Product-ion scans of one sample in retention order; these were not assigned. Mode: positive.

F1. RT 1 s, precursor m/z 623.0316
mass/charge | 393.9689 | 413.9763 | 415.9697 | 455.9864 | 475.9913 | 477.9894 | 540.0059 | 541.0098 | 558.0164 | 623.0316
Abund | 22 | 17 | 14 | 19 | 23 | 38 | 100 | 13 | 36 | 88

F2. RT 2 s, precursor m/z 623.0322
mass/charge | 331.9512 | 393.9713 | 413.9756 | 415.9730 | 455.9869 | 475.9942 | 477.9898 | 540.0069 | 558.0167 | 623.0304
Abund | 12 | 23 | 14 | 13 | 20 | 24 | 41 | 100 | 32 | 86

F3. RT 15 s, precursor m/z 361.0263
mass/charge | 104.1050 | 104.9915 | 158.9639 | 169.9906 | 214.0021 | 221.0212 | 226.9480 | 236.9920 | 280.0880 | 296.0602
Abund | 18 | 8 | 100 | 12 | 10 | 30 | 39 | 8 | 20 | 19

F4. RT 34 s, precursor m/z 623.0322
mass/charge | 393.9698 | 413.9763 | 415.9707 | 455.9866 | 475.9919 | 477.9904 | 540.0062 | 541.0076 | 558.0181 | 623.0334
Abund | 23 | 14 | 15 | 20 | 23 | 38 | 100 | 13 | 33 | 88

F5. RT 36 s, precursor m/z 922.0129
mass/charge | 204.0950 | 301.1121 | 301.1482 | 565.9813 | 590.9608 | 601.9045 | 622.0165 | 677.9949 | 789.9981 | 922.0148
Abund | 1 | 1 | 2 | 1 | 1 | 1 | 1 | 2 | 4 | 100

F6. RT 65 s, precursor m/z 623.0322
mass/charge | 331.9527 | 393.9697 | 413.9745 | 415.9706 | 455.9872 | 475.9928 | 477.9895 | 540.0063 | 558.0161 | 623.0331
Abund | 15 | 24 | 18 | 16 | 23 | 26 | 42 | 100 | 36 | 91

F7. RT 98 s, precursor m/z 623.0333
mass/charge | 331.9515 | 393.9701 | 413.9759 | 415.9703 | 455.9865 | 475.9923 | 477.9901 | 540.0067 | 558.0194 | 623.0317
Abund | 11 | 27 | 17 | 12 | 21 | 22 | 39 | 100 | 33 | 89

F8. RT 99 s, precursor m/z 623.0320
mass/charge | 331.9525 | 393.9698 | 413.9748 | 415.9735 | 455.9878 | 475.9932 | 477.9902 | 540.0063 | 558.0176 | 623.0334
Abund | 14 | 24 | 15 | 15 | 23 | 23 | 42 | 100 | 36 | 87

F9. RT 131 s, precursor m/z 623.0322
mass/charge | 331.9508 | 393.9693 | 413.9752 | 415.9715 | 455.9864 | 475.9945 | 477.9891 | 540.0062 | 558.0165 | 623.0334
Abund | 12 | 26 | 17 | 15 | 22 | 24 | 42 | 100 | 36 | 82

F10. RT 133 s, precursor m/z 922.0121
mass/charge | 472.0539 | 622.0139 | 677.9449 | 703.9737 | 755.2382 | 789.9922 | 922.0127
Abund | 1 | 1 | 2 | 1 | 1 | 2 | 100

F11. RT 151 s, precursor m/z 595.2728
mass/charge | 120.0799 | 157.0948 | 191.1177 | 244.0910 | 253.1157 | 272.1227 | 273.1253 | 315.1647 | 343.1597 | 462.2292
Abund | 31 | 14 | 22 | 43 | 15 | 100 | 15 | 26 | 19 | 12

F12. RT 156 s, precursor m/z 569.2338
mass/charge | 130.0882 | 243.1731 | 279.0880 | 291.1435 | 292.1497
Abund | 12 | 7 | 4 | 100 | 20

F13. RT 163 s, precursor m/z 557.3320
mass/charge | 144.1065 | 147.0756 | 183.1135 | 201.1221 | 203.0911 | 227.1045 | 244.1293 | 245.1346 | 257.1838 | 296.1921
Abund | 9 | 25 | 12 | 7 | 8 | 7 | 100 | 14 | 4 | 7

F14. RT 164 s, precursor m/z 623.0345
mass/charge | 331.9533 | 393.9693 | 413.9765 | 415.9740 | 455.9883 | 475.9910 | 477.9898 | 540.0059 | 558.0188 | 623.0319
Abund | 13 | 24 | 15 | 17 | 21 | 25 | 45 | 100 | 35 | 91

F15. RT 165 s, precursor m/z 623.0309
mass/charge | 393.9706 | 413.9761 | 415.9710 | 455.9863 | 475.9950 | 477.9897 | 540.0059 | 541.0135 | 558.0181 | 623.0334
Abund | 22 | 16 | 14 | 22 | 25 | 40 | 100 | 13 | 36 | 96

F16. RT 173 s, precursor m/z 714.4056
mass/charge | 157.0974 | 201.1221 | 217.1153 | 218.1166 | 296.1950 | 314.1698 | 315.1725 | 383.2283 | 401.2110 | 714.4155
Abund | 6 | 8 | 40 | 6 | 5 | 100 | 24 | 8 | 10 | 5

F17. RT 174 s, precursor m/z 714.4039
mass/charge | 157.0978 | 185.0934 | 195.1142 | 201.1250 | 217.1170 | 296.1953 | 314.1707 | 315.1695 | 383.2289 | 401.2001
Abund | 6 | 7 | 5 | 8 | 32 | 6 | 100 | 16 | 7 | 8

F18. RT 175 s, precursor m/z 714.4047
mass/charge | 185.0921 | 201.1217 | 217.1182 | 296.1948 | 314.1695 | 315.1755 | 401.2038
Abund | 8 | 9 | 32 | 7 | 100 | 19 | 8

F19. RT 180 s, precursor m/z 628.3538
mass/charge | 187.1073 | 195.1116 | 219.1462 | 247.1431 | 284.0947 | 284.1585 | 285.1647 | 314.1698 | 381.2094 | 382.2129
Abund | 49 | 27 | 11 | 15 | 7 | 92 | 18 | 7 | 100 | 20

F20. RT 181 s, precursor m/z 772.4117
mass/charge | 185.0942 | 217.1176 | 218.1230 | 231.1354 | 241.1194 | 259.1210 | 314.1680 | 315.1668 | 354.1947 | 401.1951
Abund | 12 | 20 | 5 | 5 | 7 | 7 | 100 | 13 | 8 | 7

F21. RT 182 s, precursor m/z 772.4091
mass/charge | 130.0834 | 217.1174 | 231.1329 | 241.1192 | 259.1304 | 314.1709 | 315.1710 | 354.1928 | 401.1991 | 441.2415
Abund | 8 | 20 | 7 | 12 | 8 | 100 | 14 | 5 | 6 | 4

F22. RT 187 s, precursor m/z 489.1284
mass/charge | 120.0792 | 134.0580 | 136.0752 | 188.0798 | 194.0365 | 198.0197 | 236.0480 | 296.0693 | 297.0748 | 315.0923
Abund | 7 | 19 | 19 | 18 | 11 | 44 | 9 | 100 | 9 | 12

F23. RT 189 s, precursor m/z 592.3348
mass/charge | 169.1353 | 170.1200 | 187.1413 | 197.1270 | 198.1307 | 235.1484 | 281.1439 | 282.1585 | 378.1687 | 378.2003
Abund | 100 | 8 | 36 | 67 | 18 | 10 | 20 | 9 | 15 | 27

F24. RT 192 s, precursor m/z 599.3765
mass/charge | 157.0883 | 169.0982 | 185.0929 | 199.1776 | 205.1189 | 227.1744 | 256.1232 | 302.1707 | 303.1731 | 373.2087
Abund | 10 | 12 | 34 | 40 | 25 | 43 | 9 | 100 | 17 | 9

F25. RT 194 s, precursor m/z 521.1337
mass/charge | 101.0734 | 274.1158 | 284.0742 | 285.0720 | 312.0594 | 330.0622 | 331.0671 | 345.0970 | 346.0983 | 397.1408
Abund | 7 | 8 | 9 | 7 | 20 | 31 | 9 | 100 | 30 | 7

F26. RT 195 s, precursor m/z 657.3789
mass/charge | 144.0998 | 157.0881 | 185.0920 | 205.1168 | 257.1838 | 285.1796 | 302.1697 | 303.1748 | 373.2030 | 374.2188
Abund | 53 | 15 | 39 | 34 | 48 | 45 | 100 | 24 | 22 | 12

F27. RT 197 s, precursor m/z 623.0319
mass/charge | 331.9533 | 393.9702 | 413.9758 | 415.9718 | 455.9876 | 475.9948 | 477.9903 | 540.0058 | 558.0190 | 623.0313
Abund | 13 | 22 | 15 | 14 | 20 | 22 | 39 | 100 | 31 | 79

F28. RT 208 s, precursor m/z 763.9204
mass/charge | 169.1331 | 197.1284 | 199.1760 | 200.1817 | 201.1227 | 227.1743 | 228.1780 | 286.1770 | 287.1779 | 326.2278
Abund | 26 | 49 | 39 | 12 | 9 | 100 | 24 | 91 | 15 | 15

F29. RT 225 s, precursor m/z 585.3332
mass/charge | 141.1030 | 169.0967 | 211.1426 | 244.1263 | 245.1281 | 411.0958 | 419.1323 | 420.1347 | 421.1285 | 558.0264
Abund | 11 | 39 | 16 | 100 | 12 | 42 | 22 | 23 | 14 | 12

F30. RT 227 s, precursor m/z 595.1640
mass/charge | 120.0791 | 389.0855 | 404.1100 | 417.1873 | 419.1325 | 420.1364 | 469.1529 | 487.1677 | 488.1678 | 505.1731
Abund | 13 | 23 | 16 | 10 | 100 | 20 | 17 | 33 | 8 | 11

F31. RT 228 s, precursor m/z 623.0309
mass/charge | 393.9690 | 413.9746 | 415.9720 | 455.9876 | 475.9942 | 477.9886 | 540.0062 | 541.0078 | 558.0189 | 623.0312
Abund | 24 | 13 | 13 | 17 | 25 | 43 | 100 | 13 | 37 | 90

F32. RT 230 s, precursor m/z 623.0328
mass/charge | 393.9713 | 413.9753 | 415.9710 | 455.9865 | 475.9922 | 477.9896 | 540.0073 | 541.0068 | 558.0165 | 623.0345
Abund | 20 | 17 | 15 | 21 | 23 | 36 | 100 | 12 | 34 | 97

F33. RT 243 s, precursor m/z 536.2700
mass/charge | 126.0220 | 133.1049 | 148.0093 | 344.0574 | 359.0036 | 359.0756 | 360.0747 | 361.0769 | 411.2205 | 520.3073
Abund | 6 | 6 | 11 | 25 | 12 | 100 | 21 | 8 | 5 | 5

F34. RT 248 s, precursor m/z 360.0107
mass/charge | 315.0591 | 329.0657 | 330.0685 | 343.0814 | 344.0920 | 345.0946
Abund | 4 | 100 | 20 | 5 | 30 | 7

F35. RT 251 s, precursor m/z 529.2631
mass/charge | 195.0993 | 217.0354 | 335.2126 | 353.2282 | 354.2296 | 355.2375 | 529.2628
Abund | 6 | 11 | 9 | 100 | 22 | 9 | 4

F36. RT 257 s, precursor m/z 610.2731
mass/charge | 184.0733 | 220.0001 | 256.0147 | 351.0807 | 554.2468 | 558.2662 | 572.2604 | 576.2986 | 608.2488 | 610.2739
Abund | 9 | 8 | 21 | 13 | 8 | 9 | 14 | 9 | 8 | 100

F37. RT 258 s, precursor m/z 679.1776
mass/charge | 244.1637 | 321.0504 | 331.0802 | 336.0694 | 351.0847 | 352.0852 | 370.0853 | 462.2598 | 554.2252 | 556.2429
Abund | 8 | 7 | 8 | 13 | 100 | 11 | 7 | 12 | 11 | 8

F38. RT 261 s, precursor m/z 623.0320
mass/charge | 393.9710 | 413.9758 | 415.9738 | 455.9893 | 475.9937 | 477.9900 | 540.0065 | 541.0101 | 558.0172 | 623.0304
Abund | 22 | 16 | 13 | 18 | 21 | 38 | 100 | 13 | 32 | 88

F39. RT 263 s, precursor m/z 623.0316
mass/charge | 331.9515 | 393.9699 | 413.9750 | 415.9701 | 455.9842 | 475.9938 | 477.9900 | 540.0070 | 558.0149 | 623.0311
Abund | 12 | 23 | 14 | 14 | 19 | 19 | 38 | 100 | 29 | 91

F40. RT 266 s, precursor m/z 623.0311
mass/charge | 331.9535 | 393.9710 | 413.9758 | 415.9717 | 455.9870 | 475.9944 | 477.9890 | 540.0064 | 558.0173 | 623.0308
Abund | 12 | 23 | 13 | 14 | 17 | 22 | 39 | 100 | 32 | 97

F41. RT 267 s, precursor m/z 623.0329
mass/charge | 393.9693 | 413.9744 | 415.9728 | 455.9875 | 475.9937 | 477.9878 | 540.0060 | 541.0063 | 558.0164 | 623.0309
Abund | 21 | 14 | 14 | 19 | 21 | 34 | 100 | 12 | 33 | 97

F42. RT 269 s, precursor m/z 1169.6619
mass/charge | 520.3094 | 521.3115 | 538.3186 | 556.3297 | 574.3384 | 575.3451 | 578.3137 | 596.3223 | 597.3231 | 598.3240
Abund | 22 | 9 | 10 | 15 | 25 | 16 | 21 | 100 | 33 | 11

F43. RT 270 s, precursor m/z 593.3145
mass/charge | 148.0031 | 253.1946 | 502.2974 | 520.3082 | 521.3097 | 524.2827 | 538.3166 | 542.2931 | 560.2990 | 578.3129
Abund | 33 | 29 | 52 | 100 | 38 | 19 | 19 | 82 | 53 | 44

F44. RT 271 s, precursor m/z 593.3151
mass/charge | 148.0025 | 253.1947 | 502.2962 | 520.3069 | 521.3112 | 538.3164 | 542.2889 | 560.2992 | 576.2680 | 578.3096
Abund | 33 | 27 | 48 | 100 | 35 | 24 | 89 | 50 | 18 | 50

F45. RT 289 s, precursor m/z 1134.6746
mass/charge | 522.3231 | 523.3242 | 540.3347 | 541.3388 | 558.3457 | 559.3450 | 562.3162 | 563.3207 | 580.3272 | 581.3320
Abund | 24 | 9 | 31 | 10 | 19 | 6 | 22 | 6 | 100 | 25

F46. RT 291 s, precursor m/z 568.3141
mass/charge | 126.0212 | 148.0042 | 504.3152 | 522.3251 | 523.3310 | 526.2909 | 544.3073 | 545.3102 | 562.3162 | 563.3162
Abund | 20 | 31 | 38 | 63 | 21 | 13 | 100 | 37 | 43 | 14

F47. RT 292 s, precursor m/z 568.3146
mass/charge | 126.0209 | 148.0016 | 504.3112 | 505.3156 | 522.3262 | 523.3315 | 544.3029 | 545.3062 | 562.3162 | 563.3184
Abund | 25 | 23 | 38 | 15 | 53 | 17 | 100 | 33 | 49 | 16

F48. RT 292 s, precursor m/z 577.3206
mass/charge | 148.0035 | 504.3114 | 505.3181 | 522.3217 | 523.3271 | 526.2937 | 544.3052 | 545.3077 | 560.2725 | 562.3135
Abund | 28 | 27 | 12 | 56 | 16 | 18 | 100 | 14 | 32 | 21

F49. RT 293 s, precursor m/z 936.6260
mass/charge | 126.0219 | 504.3109 | 505.3151 | 522.3222 | 523.3281 | 524.3248 | 540.3322 | 541.3418
Abund | 6 | 20 | 6 | 100 | 32 | 10 | 19 | 6

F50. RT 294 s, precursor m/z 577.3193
mass/charge | 126.0216 | 148.0042 | 504.3105 | 522.3234 | 523.3273 | 526.2956 | 544.3036 | 545.3101 | 560.2703 | 562.3150
Abund | 15 | 29 | 28 | 55 | 18 | 14 | 100 | 15 | 35 | 27

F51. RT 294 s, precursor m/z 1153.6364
mass/charge | 504.3169 | 522.3240 | 523.3326 | 540.3351 | 562.3154 | 580.3226 | 1081.5125 | 1081.5892 | 1082.6091 | 1083.6033
Abund | 24 | 100 | 29 | 25 | 33 | 42 | 26 | 47 | 44 | 23

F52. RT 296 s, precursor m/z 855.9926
mass/charge | 504.3135 | 522.3233 | 523.3241 | 540.3339 | 544.3091 | 562.3174 | 563.3155 | 580.3267 | 581.3307 | 602.3085
Abund | 19 | 100 | 37 | 27 | 20 | 21 | 9 | 30 | 9 | 13

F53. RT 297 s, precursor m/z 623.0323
mass/charge | 331.9511 | 393.9698 | 413.9771 | 415.9733 | 455.9860 | 475.9945 | 477.9887 | 540.0070 | 558.0165 | 623.0318
Abund | 14 | 23 | 16 | 14 | 21 | 25 | 38 | 100 | 35 | 88

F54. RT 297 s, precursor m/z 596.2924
mass/charge | 219.9961 | 238.0034 | 256.0158 | 522.2599 | 560.2304 | 560.2745 | 578.2792 | 579.2863 | 594.2716 | 596.2911
Abund | 3 | 3 | 12 | 3 | 2 | 4 | 12 | 4 | 4 | 100

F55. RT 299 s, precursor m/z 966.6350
mass/charge | 126.0207 | 504.3116 | 505.3164 | 522.3228 | 523.3267 | 524.3244 | 540.3337 | 541.3374
Abund | 4 | 20 | 7 | 100 | 35 | 8 | 22 | 7

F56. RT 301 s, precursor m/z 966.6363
mass/charge | 126.0225 | 502.3029 | 504.3132 | 505.3156 | 506.3150 | 520.3163 | 522.3210 | 523.3239 | 524.3255 | 540.3381
Abund | 16 | 8 | 34 | 17 | 12 | 10 | 100 | 35 | 15 | 26

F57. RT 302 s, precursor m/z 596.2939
mass/charge | 199.9931 | 256.0162 | 540.2666 | 558.2726 | 560.2756 | 576.2571 | 578.2814 | 579.2843 | 594.2784 | 596.2917
Abund | 3 | 12 | 4 | 4 | 5 | 3 | 15 | 3 | 16 | 100

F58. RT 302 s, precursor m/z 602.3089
mass/charge | 169.9834 | 175.1411 | 184.0739 | 226.0137 | 342.2777 | 560.2651 | 578.2601 | 596.2901 | 600.2866 | 602.3096
Abund | 9 | 5 | 7 | 5 | 5 | 8 | 5 | 6 | 27 | 100

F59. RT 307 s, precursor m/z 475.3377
mass/charge | 119.0740 | 159.0268 | 199.0135 | 245.0806 | 296.2355 | 472.2572 | 472.3011 | 473.3063 | 473.3401 | 475.3382
Abund | 6 | 4 | 3 | 4 | 4 | 5 | 5 | 10 | 6 | 100

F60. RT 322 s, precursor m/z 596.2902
mass/charge | 256.0140 | 365.3099 | 383.3047 | 555.2653 | 556.2669 | 573.2756 | 574.2783 | 575.2800 | 578.2934 | 596.2873
Abund | 16 | 12 | 10 | 46 | 17 | 100 | 37 | 17 | 18 | 62

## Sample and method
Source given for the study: animalia
Mass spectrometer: maXis
Preparation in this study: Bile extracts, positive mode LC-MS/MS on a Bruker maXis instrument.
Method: positive mode LC-MS/MS, maXis
Material: bile
Dataset: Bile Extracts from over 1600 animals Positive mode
